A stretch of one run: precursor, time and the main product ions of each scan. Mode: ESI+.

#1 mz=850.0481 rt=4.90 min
191.0734	63
227.1363	121
238.9527	53
244.9350	66
247.1334	53
254.9807	75
256.9690	57
275.9379	57
321.9372	57
412.9345	56
451.2650	82
451.9623	60
460.9926	61
543.9592	81
552.0055	60
563.9595	129
655.9678	100
675.9734	105
808.0003	999
808.9953	335
810.0031	62
850.0501	468

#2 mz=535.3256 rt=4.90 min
111.0662	248
135.0788	208
159.1145	214
177.0882	230
189.1298	208
191.1124	205
225.1077	251
238.2582	223
265.1818	211
267.1430	186
305.1667	257
307.1759	217
335.1808	211
363.2060	223
381.1566	199
419.2792	189
473.2704	186
483.2321	202
515.3655	195
533.2682	348
533.3104	490
533.3760	999

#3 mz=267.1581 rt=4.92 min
124.1186	120
133.0845	164
171.1492	108
177.0871	118
183.0948	111
239.1472	102
245.0729	106
247.2316	164
249.1798	118
250.2450	113
251.2081	182
265.1780	83
267.1605	999

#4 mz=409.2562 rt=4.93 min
111.0792	61
123.0391	65
124.0810	58
149.1333	58
165.1284	65
167.1150	71
177.1300	55
178.1045	62
193.1253	55
196.0858	67
205.1637	73
209.1535	95
239.1401	53
293.1724	63
349.0295	81
363.1787	61
391.2483	62
392.2165	78
393.2706	69
407.1982	115
407.2325	62
409.2523	999

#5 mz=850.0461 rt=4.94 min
147.1183	49
184.1027	49
247.9488	51
280.1436	70
299.9257	71
319.9241	46
337.9413	74
386.1251	46
411.9367	84
413.2373	62
431.9522	79
453.2588	48
471.9548	50
527.2640	46
563.9655	99
655.9654	90
655.9965	48
675.9849	120
808.0038	999
809.0002	324
809.9993	57
850.0538	370

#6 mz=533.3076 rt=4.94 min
132.0874	353
151.1151	383
167.1027	706
171.1163	389
175.1532	395
183.1056	401
184.0681	443
245.0804	401
265.1455	449
307.1780	413
315.1155	461
316.1995	359
321.6622	461
334.1973	395
336.1860	371
373.1985	407
417.1996	371
435.2636	371
496.3079	449
516.3028	389
531.3119	461
531.3605	999

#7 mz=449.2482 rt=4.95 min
97.1043	163
165.1246	204
167.1002	151
171.1115	132
177.0541	401
178.0536	161
183.1008	146
189.1002	156
193.1199	168
197.0757	132
205.1165	137
213.1131	178
223.1291	195
231.1007	151
235.0686	132
245.1347	130
251.1767	173
289.1761	149
290.1385	159
325.1140	137
447.2559	488
449.2454	999

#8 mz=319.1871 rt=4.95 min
95.0853	217
169.0986	154
171.0607	180
213.0407	40
257.1786	111
260.0447	120
301.2052	134
303.1966	168
319.1852	999

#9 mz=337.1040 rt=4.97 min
81.0690	129
93.0724	101
95.0848	139
156.1096	122
182.1281	91
204.1437	81
209.0826	91
215.1731	106
227.1304	115
229.1119	91
249.1537	99
261.1354	113
275.2130	87
279.1380	123
279.1772	81
280.1680	99
297.0987	84
303.2022	142
319.2295	84
321.2413	84
335.2178	656
337.1073	999

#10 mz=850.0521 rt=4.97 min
167.1036	49
175.9957	45
182.9691	55
207.0984	81
217.1537	47
227.1230	66
254.9653	46
277.2128	49
293.1334	43
431.9398	80
453.2630	55
481.2409	55
519.2764	52
543.9745	51
583.9755	75
599.2982	62
655.9807	78
675.9784	146
808.0005	999
808.9997	138
847.5026	63
850.0432	294

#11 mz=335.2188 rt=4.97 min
141.0915	62
151.0945	52
156.0938	67
161.0665	83
197.0903	49
221.1833	74
229.1351	66
239.2024	83
243.1965	57
258.0585	53
264.0605	49
265.0344	69
265.1768	48
273.1475	91
289.2164	75
299.1663	65
313.3334	63
317.1972	52
317.2389	67
333.1635	206
333.2042	410
335.2175	999

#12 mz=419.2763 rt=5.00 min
119.0517	49
191.0704	49
203.0691	83
205.1527	45
231.0733	60
235.0968	60
237.1111	68
239.1704	51
249.1115	49
274.2186	53
281.1110	51
295.2207	48
301.2037	44
305.1694	85
315.2271	71
343.2040	43
356.1823	43
401.2355	48
417.1805	64
417.2265	161
417.2651	251
419.2735	999

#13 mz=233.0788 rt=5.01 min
93.0762	268
129.1223	209
161.1322	165
163.9888	152
189.1644	193
191.1040	137
233.0771	999

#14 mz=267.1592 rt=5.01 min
96.0895	631
125.1244	563
137.0981	417
161.0948	640
182.1550	650
198.1142	388
213.1187	388
231.1337	407
232.2212	456
247.0870	631
249.1564	999
252.0502	204
265.1312	281

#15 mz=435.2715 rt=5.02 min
95.0885	157
133.0628	200
165.0942	219
189.1318	160
221.1345	188
233.0809	153
241.1368	179
246.1535	175
277.2188	194
279.1549	182
287.1385	207
291.1625	153
295.1438	157
310.2375	204
311.1833	191
317.1136	204
319.1974	225
416.3213	153
419.2680	153
433.1996	238
433.2533	830
435.2762	999

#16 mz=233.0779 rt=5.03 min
95.0836	168
121.9447	157
199.1713	90
205.1460	105
211.8166	26
215.1585	88
229.9909	106
233.0759	999

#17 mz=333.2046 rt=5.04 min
97.0640	835
110.1037	835
113.0568	746
145.0482	632
149.0670	859
167.0688	658
181.0555	796
205.1202	746
206.0938	721
209.0767	759
225.0821	506
235.1289	556
250.1554	670
263.0904	531
271.1966	582
274.1526	670
275.1589	632
277.1403	999
291.1903	531
315.2255	620
329.1851	544
331.1797	620

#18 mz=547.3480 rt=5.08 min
109.0621	146
123.0818	163
125.0976	195
142.0916	156
163.1116	204
198.1084	137
215.1254	139
256.1574	139
262.1342	174
267.1543	328
331.2222	154
333.2088	197
337.0959	219
359.2498	298
369.2289	193
387.2343	345
431.2788	178
449.2867	219
468.3149	150
544.3283	148
545.3442	637
547.3545	999

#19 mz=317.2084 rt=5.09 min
149.0640	211
150.0668	142
163.1074	140
179.1096	115
186.1141	106
233.1526	90
251.1535	56
256.2619	38
263.2287	130
270.1949	117
275.2463	81
279.2262	81
282.3217	88
284.0862	56
299.2676	166
300.2532	85
315.2306	85
317.2067	999

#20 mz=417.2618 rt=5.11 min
99.0473	231
119.0821	572
147.0762	223
155.0753	262
163.0893	357
185.0745	251
199.1170	188
229.1459	231
257.0410	172
265.0977	212
269.0736	239
275.1385	172
289.1526	196
294.1463	419
294.1899	204
322.2814	165
329.1758	227
351.2147	172
383.2513	302
403.2809	200
415.2410	435
417.2601	999

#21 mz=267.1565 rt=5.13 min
111.1153	80
153.0946	92
165.1296	48
167.1048	43
181.0944	64
209.1185	58
209.1880	82
223.2004	113
230.1069	43
235.2022	68
238.1197	21
250.1496	29
267.1552	999

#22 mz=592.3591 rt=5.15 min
189.1096	382
227.1247	862
309.1642	298
320.1255	273
335.2212	337
369.2361	414
387.2369	512
388.2449	361
397.2148	284
398.2276	298
415.2318	319
539.3188	491
557.3303	999
558.3399	498
562.3353	263
574.2700	340
575.3525	435
589.3796	347
589.4193	396
590.3467	389
590.3895	354
592.3597	589

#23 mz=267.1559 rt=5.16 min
81.0668	114
149.1305	80
155.1067	115
170.0726	74
179.1081	87
191.1480	109
207.0374	67
209.1179	119
211.1607	67
223.1729	37
231.2036	95
249.1472	146
249.1839	209
251.1766	72
267.1564	999

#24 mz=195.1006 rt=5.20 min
95.0901	185
96.0517	171
108.9598	82
136.1230	108
159.1180	158
167.0700	719
168.0794	232
195.0993	999

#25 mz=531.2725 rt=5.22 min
118.0855	169
119.0846	999
120.0887	63
121.1037	48
133.0646	58
137.1053	54
175.1130	47
181.0515	41
184.0756	39
199.1166	62
251.1475	44
255.1957	40
263.1242	207
290.1558	43
307.1147	88
325.2111	55
397.2031	70
415.2084	50
477.3199	47
528.3417	47
529.3340	95
531.2719	227

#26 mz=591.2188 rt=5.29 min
137.0598	394
138.0622	196
174.0649	93
187.0727	101
189.0900	290
201.0874	129
203.1080	342
205.0553	165
234.9466	89
247.0604	999
248.0686	184
248.1412	102
317.1288	93
317.1710	93
323.2312	84
327.1586	425
328.1687	162
449.7513	93
588.3124	85
589.3207	183
589.3565	151
589.4024	97

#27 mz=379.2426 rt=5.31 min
94.0742	30
109.0997	83
162.0990	36
171.1023	72
177.1205	48
181.1203	65
189.1273	41
195.1341	36
239.1441	45
240.1892	48
241.1964	35
253.1228	40
290.1136	54
314.2623	38
343.2588	41
359.2214	71
359.2538	45
361.2639	40
377.1825	42
377.2281	126
377.2654	47
379.2450	999

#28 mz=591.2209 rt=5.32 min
138.0735	282
139.0759	387
157.0683	322
163.0740	395
177.1272	314
189.0909	282
201.0912	370
207.0701	483
216.1085	290
245.1373	278
247.0584	999
259.1537	439
303.1062	334
311.1766	395
329.2072	282
401.2452	415
415.2450	278
500.3445	391
523.2915	274
575.2780	411
589.3256	774
589.3943	669

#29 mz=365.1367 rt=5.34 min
135.1176	145
153.0866	132
159.1124	116
164.1161	132
167.0762	134
179.0799	118
187.1421	136
202.1644	114
217.0736	170
218.2047	118
222.1163	104
225.1072	173
250.1467	102
305.2059	150
327.2725	129
331.1838	104
346.2788	225
349.2625	257
363.1872	188
363.2104	241
363.2453	236
365.1390	999

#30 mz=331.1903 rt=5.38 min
119.0874	374
123.1104	391
125.0945	380
148.1245	339
149.0617	952
149.1285	315
152.1132	310
173.1153	999
174.1094	239
175.1439	304
187.1149	257
213.1398	321
235.1631	391
248.1301	315
275.2068	239
277.2216	251
278.2169	228
279.2285	239
294.2176	298
295.2289	298
313.1661	310
329.2056	333

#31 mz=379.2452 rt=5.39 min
95.0842	109
106.0391	124
107.0809	75
129.0595	95
147.1144	110
153.1000	99
173.1297	99
177.1093	83
191.1080	90
192.1015	107
201.1463	70
213.0407	104
222.1589	98
227.1745	95
267.1508	67
273.2245	70
299.2561	81
320.1972	72
359.2603	101
360.2469	98
377.2307	324
379.2459	999

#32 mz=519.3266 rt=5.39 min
105.1069	95
107.0875	102
121.1014	173
153.0676	104
153.1192	94
184.0744	285
187.1432	80
191.1036	120
192.1063	87
207.1411	89
209.1267	82
227.1376	99
327.2520	98
337.1125	88
403.2494	149
419.2499	149
440.2877	115
443.2234	88
447.2328	82
517.2732	133
517.3127	285
519.3276	999

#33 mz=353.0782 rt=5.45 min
105.0382	130
121.0614	125
125.0954	175
141.0884	140
155.0968	153
158.1095	153
163.1148	208
239.1718	208
261.2179	163
281.2146	92
282.1954	81
289.1762	130
297.1922	107
302.0213	127
318.2079	94
319.1954	89
334.2615	69
337.2398	221
351.1091	104
351.2071	262
351.2518	114
353.0778	999

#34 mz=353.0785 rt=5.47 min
105.0692	178
115.0705	155
123.0822	147
151.1098	153
161.0951	137
161.1270	130
181.1198	153
189.1116	112
249.2179	112
261.2118	135
263.1512	150
265.1329	114
298.2293	163
315.2292	135
317.1715	170
331.1890	186
335.2076	142
335.2366	109
351.1221	107
351.2078	318
351.2499	112
353.0749	999

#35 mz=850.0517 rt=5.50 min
159.0836	65
173.1363	77
179.1414	59
227.9325	81
245.1505	62
245.9357	59
250.9109	75
279.1542	65
294.1759	63
390.1662	70
418.1169	60
451.9507	91
511.3378	79
533.2624	89
551.3103	66
675.9838	298
677.0292	71
695.9966	105
808.0038	999
809.0057	246
847.4785	143
850.0401	630

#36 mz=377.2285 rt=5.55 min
80.9474	131
111.0815	145
163.1121	156
164.1180	158
177.1635	172
187.1451	119
191.1005	115
193.1177	124
221.1581	117
227.0207	122
241.1981	135
245.1552	188
249.1490	432
261.1784	126
267.1575	257
292.2151	175
323.2037	147
341.2335	230
359.2896	154
375.2262	207
375.2566	246
377.2255	999

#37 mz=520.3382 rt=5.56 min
149.0632	116
184.0723	999
185.0722	126
234.1147	66
245.2396	63
246.1456	71
275.1185	88
293.2035	69
297.2428	65
299.1686	60
333.1976	72
339.0282	63
351.2242	54
361.1561	93
363.1776	69
468.3194	61
495.0022	70
501.3168	103
517.3107	94
518.2665	62
518.3135	149
520.3331	603

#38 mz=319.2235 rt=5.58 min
109.0615	112
153.1060	103
159.1224	74
177.1242	62
199.1249	92
207.1754	83
211.1152	60
217.1931	100
231.0992	76
246.2243	33
271.1643	133
279.1485	54
299.2255	131
299.2464	85
301.0923	36
301.2236	95
319.2203	999

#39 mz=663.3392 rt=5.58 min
99.0460	45
171.1080	38
175.1075	62
185.1287	45
245.1160	39
249.1074	117
259.0753	38
308.1662	39
317.2083	39
337.2750	41
347.2201	38
433.2974	40
437.2065	48
447.2262	57
474.2926	37
475.2309	56
476.2091	41
627.3923	50
660.3696	42
661.3539	80
661.3979	164
663.3306	999

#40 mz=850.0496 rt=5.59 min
184.0676	63
245.9371	138
279.9907	75
299.1677	64
319.2077	73
320.9266	64
321.0588	58
343.0857	54
393.2434	67
419.2306	83
437.2375	58
451.9429	99
492.3068	59
511.3313	68
537.2961	65
543.9590	88
602.2789	56
675.9839	184
808.0020	999
809.0164	108
847.4788	60
850.0449	245

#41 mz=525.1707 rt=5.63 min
96.0866	230
141.0221	300
165.1283	408
181.1525	223
183.0971	314
187.1384	192
197.1263	243
207.1008	240
227.0255	199
233.0776	209
238.9557	186
279.1823	189
296.0973	192
301.2534	219
307.2599	226
325.2239	196
337.1037	317
381.2596	199
425.2119	182
487.3485	317
522.3379	209
523.3369	999

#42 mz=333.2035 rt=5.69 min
133.0880	54
149.0584	150
159.1176	59
171.1068	104
195.1272	76
202.1292	79
237.0819	58
275.2035	60
280.2294	67
287.1505	87
293.1646	37
315.1974	58
316.2118	67
331.2029	76
333.2023	999

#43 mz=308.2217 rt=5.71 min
107.0840	622
117.0891	385
149.1303	394
159.1132	385
164.1039	622
169.0879	421
192.1346	964
200.1454	465
213.1361	675
231.0901	307
273.2524	394
277.2104	605
289.1652	289
290.2118	999
291.1874	701
291.2149	902
292.1999	526
292.2646	237
301.1090	298
303.0362	359
306.1747	517
306.2089	535

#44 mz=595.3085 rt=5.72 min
106.0723	342
131.0469	306
133.0825	370
175.1148	354
176.1197	274
181.1053	310
227.1274	302
237.0988	568
253.1441	346
260.0803	266
284.1253	270
296.1291	500
309.1684	359
395.2008	463
408.2682	379
559.2712	999
560.2825	596
561.2818	294
578.2921	286
592.3409	306
593.3242	282
595.3011	431

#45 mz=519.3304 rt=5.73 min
91.0554	122
104.1081	122
121.1043	124
123.1096	109
137.0022	121
173.1177	108
184.0704	130
191.1057	140
235.1677	135
248.1359	142
249.1458	130
298.1908	105
310.1621	129
329.1876	116
378.2299	105
394.2263	146
467.3142	143
516.3663	132
517.2699	138
517.3147	594
517.3823	999
519.3245	652

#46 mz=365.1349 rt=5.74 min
93.0683	98
184.0709	38
216.1820	89
235.1674	35
241.1097	91
245.2291	78
248.1999	29
249.1474	52
249.1872	46
250.1137	29
267.1088	59
277.2094	70
283.2310	46
303.2274	74
321.2312	105
325.1418	29
346.2322	181
349.2465	59
363.1738	84
363.2690	114
363.2997	87
365.1297	999

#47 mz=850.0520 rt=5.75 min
160.1143	48
184.0691	58
207.0951	84
207.1391	52
209.1564	59
250.1189	57
293.2040	55
299.9313	48
319.9311	49
420.2905	47
471.9754	93
495.2865	57
524.9506	55
583.9951	50
661.3467	56
675.9830	119
808.0070	999
808.9957	97
846.5560	69
847.4445	56
848.4734	55
850.0510	470

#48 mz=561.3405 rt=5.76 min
143.0999	157
143.1171	160
159.1225	195
187.1451	165
191.1535	162
217.1138	160
227.1852	160
245.1142	213
253.1445	172
255.2041	160
277.1598	180
289.1487	185
397.2442	177
445.2671	294
449.2201	183
503.2910	185
515.3125	157
529.3519	165
543.3074	218
559.3297	287
559.3616	190
561.3405	999

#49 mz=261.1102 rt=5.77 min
157.0991	110
200.2030	68
203.1762	132
209.1916	98
211.1162	108
221.1758	107
227.1710	63
242.1484	100
242.9030	95
244.2080	93
261.1075	999

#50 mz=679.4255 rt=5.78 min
107.0856	31
184.0700	37
219.1743	31
230.1581	43
233.1618	33
250.1576	45
279.1591	35
281.1814	39
309.2108	37
324.2036	38
325.1666	43
353.2581	35
421.2657	40
491.3171	147
492.3127	32
508.2875	31
515.3177	36
517.3141	30
659.4028	39
677.3735	273
677.4280	73
679.4169	999

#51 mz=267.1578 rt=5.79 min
137.1355	166
143.1016	155
167.1434	152
191.1762	53
223.1348	222
248.1247	99
251.2032	205
267.1555	999

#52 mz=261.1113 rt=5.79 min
107.0471	202
245.1633	135
261.1099	999

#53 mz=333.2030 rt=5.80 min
137.1340	35
139.1083	99
149.0563	225
247.1661	82
273.1871	88
294.2108	56
315.1844	49
316.2217	88
328.6747	37
331.1414	80
331.1869	152
333.2074	999

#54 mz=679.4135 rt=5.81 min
99.0788	99
127.1136	119
135.1177	147
137.0548	99
161.1292	91
227.0631	112
237.1176	108
263.1687	103
282.1899	102
365.1400	124
366.1396	95
421.2988	103
451.2392	96
453.2917	101
468.2455	91
471.2851	95
471.3535	96
491.3145	389
493.3058	106
563.3124	89
677.3840	319
679.4172	999

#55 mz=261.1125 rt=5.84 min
82.0299	41
189.0837	115
193.1572	76
200.2000	31
218.1307	27
243.1206	63
261.1097	999

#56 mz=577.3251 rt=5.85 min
149.0613	268
189.1319	306
223.0758	261
269.1886	253
271.1719	253
275.1242	723
276.1296	485
277.1649	291
281.1735	306
293.2038	742
297.2065	261
307.1146	466
320.2493	272
337.1106	391
437.2222	306
461.2795	265
485.3123	265
521.3323	280
559.3038	354
574.4097	399
575.3400	869
577.3250	999

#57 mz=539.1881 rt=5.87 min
111.0396	254
127.1129	149
141.0829	135
159.1129	157
170.1091	206
175.0971	168
175.1461	192
197.1290	225
237.1142	179
245.1381	179
295.1546	138
297.1333	138
305.1754	146
395.1916	165
421.2573	154
473.3225	138
522.3535	149
523.3182	230
523.3539	330
536.3292	160
537.3276	222
539.1960	999

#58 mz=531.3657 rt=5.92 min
107.0845	162
111.0718	115
137.1026	129
181.1633	119
211.0915	156
221.1166	154
227.0319	187
227.1715	125
249.1221	148
261.1111	144
277.1451	132
287.1920	136
303.1788	117
337.2444	129
343.2295	121
363.2465	115
379.2295	115
415.2859	191
488.2989	138
529.2671	205
529.3427	999
531.3634	976

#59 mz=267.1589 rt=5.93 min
97.1049	937
109.0678	999
132.0748	481
153.1367	629
179.0623	691
182.1224	395
183.0183	617
207.1222	370
211.2068	641
223.1333	826
233.1847	494

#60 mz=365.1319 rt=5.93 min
95.0848	416
107.0848	386
113.0968	517
137.1363	434
151.1173	274
164.1166	345
175.1464	285
177.1574	143
191.1446	292
199.1452	196
217.1823	333
251.1234	404
258.1499	250
277.2089	238
279.1624	392
306.2050	309
311.2466	464
332.2377	309
347.2274	274
347.2541	327
349.2957	428
363.2404	999

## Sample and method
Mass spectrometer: maXis
Run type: blank
Title: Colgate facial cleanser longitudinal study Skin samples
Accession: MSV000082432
